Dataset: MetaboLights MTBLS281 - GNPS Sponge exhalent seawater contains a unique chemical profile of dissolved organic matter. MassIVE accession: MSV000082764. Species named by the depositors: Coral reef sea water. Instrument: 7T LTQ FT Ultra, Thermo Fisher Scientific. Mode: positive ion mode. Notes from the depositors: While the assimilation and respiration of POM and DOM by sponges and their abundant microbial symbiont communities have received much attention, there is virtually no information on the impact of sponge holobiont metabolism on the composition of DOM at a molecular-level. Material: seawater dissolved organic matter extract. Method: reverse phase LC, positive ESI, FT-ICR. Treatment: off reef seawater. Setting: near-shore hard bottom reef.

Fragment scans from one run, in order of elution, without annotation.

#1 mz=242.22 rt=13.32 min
71.921:4 140.020:100 141.029:27 154.060:96 168.118:5 196.061:5 197.130:3 198.108:3 199.136:2 200.067:2 206.005:3 210.176:63 214.149:9 224.076:49 225.035:14

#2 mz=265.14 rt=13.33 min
163.192:2 177.125:3 187.208:6 191.002:3 201.069:5 203.025:4 205.126:10 206.945:5 209.069:3 219.171:17 220.187:3 221.024:6 223.075:8 229.273:8 233.019:3 237.066:13 247.028:100

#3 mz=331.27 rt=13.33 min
225.102:3 240.110:3 267.136:4 271.088:2 275.198:2 285.159:14 287.233:3 288.073:3 295.149:7 303.151:4 313.100:100 314.100:8

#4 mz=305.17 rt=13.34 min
187.131:2 199.046:2 203.137:2 215.128:3 217.125:3 221.003:6 227.088:3 231.107:3 233.214:2 241.020:5 243.249:4 244.251:3 245.167:12 247.198:3 249.054:3 259.065:17 261.076:5 263.112:3 269.081:15 272.887:2 277.155:5 286.171:7 287.024:100 287.929:3

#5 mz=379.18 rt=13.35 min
247.074:2 283.238:3 288.879:2 297.168:3 301.143:2 315.220:6 319.225:6 325.139:7 333.062:20 334.098:5 335.059:7 336.039:3 342.288:3 343.127:18 347.212:4 351.119:6 360.216:13 361.081:100 362.017:12 369.931:4

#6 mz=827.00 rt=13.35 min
383.453:7 434.175:5 441.325:5 464.264:4 578.470:6 603.403:4 655.035:11 681.817:5 698.505:5 706.279:4 721.333:5 727.838:6 732.946:5 746.298:9 747.235:5 760.803:5 768.544:6 772.180:4 773.237:4 779.511:8 780.038:4 780.918:8 782.468:20 783.432:21 786.666:6 790.001:21 790.613:22 791.366:13 795.269:8 799.317:8 807.299:13 808.170:100 809.187:87 811.714:18 817.236:5 817.940:8

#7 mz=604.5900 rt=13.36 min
328.982:3 431.261:4 436.291:4 437.453:4 458.201:4 461.495:3 470.162:4 476.274:7 477.195:5 504.139:3 514.581:3 524.361:4 531.161:5 533.031:5 540.385:3 541.258:13 542.423:7 543.273:8 544.930:3 551.130:5 554.578:4 558.348:6 559.095:8 560.202:22 561.178:9 566.112:3 568.193:29 569.113:17 573.281:6 577.195:6 586.110:100 586.632:16 587.160:88 588.171:7 594.797:5 596.213:7

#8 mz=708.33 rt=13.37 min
305.044:4 309.083:3 323.017:4 367.408:5 386.389:4 388.363:4 391.265:3 414.310:3 514.394:5 524.468:3 532.004:5 545.399:3 565.390:5 572.250:4 615.676:4 618.321:4 621.194:5 627.228:3 635.440:5 645.990:8 646.521:4 650.555:5 654.307:11 655.190:7 664.159:9 667.390:6 672.072:18 672.868:8 676.145:10 677.210:5 677.917:7 686.554:6 689.413:11 690.148:100 691.254:35 698.764:6

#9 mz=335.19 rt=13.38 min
257.173:3 261.059:3 271.207:7 273.163:3 275.098:7 281.064:3 289.172:17 290.185:3 291.188:5 299.078:16 307.248:3 317.083:100 318.126:4

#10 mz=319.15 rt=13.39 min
207.046:2 215.071:2 217.131:2 227.130:2 229.264:3 230.997:2 245.034:2 255.168:7 256.999:7 259.018:8 263.144:2 265.130:3 273.038:24 275.134:5 283.077:17 287.000:2 291.078:3 301.093:100 302.116:6

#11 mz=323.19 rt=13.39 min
180.938:2 227.240:3 233.074:2 235.210:2 241.141:4 245.035:3 259.062:8 261.137:3 263.058:7 265.138:2 277.095:15 278.083:3 279.108:3 280.151:3 287.171:13 291.102:4 292.137:4 295.038:8 305.077:100 305.715:5 306.317:3

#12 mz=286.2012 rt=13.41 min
142.051:17 143.061:11 160.069:10 161.062:6 173.071:3 175.057:3 185.113:4 199.031:4 210.960:2 213.136:3 216.053:3 226.210:74 227.131:100 228.191:2 229.153:2 231.139:3 241.104:18 242.122:9 243.196:13 244.250:3 245.186:12 251.199:9 255.171:2 259.208:8 269.028:85 270.118:10 272.943:2
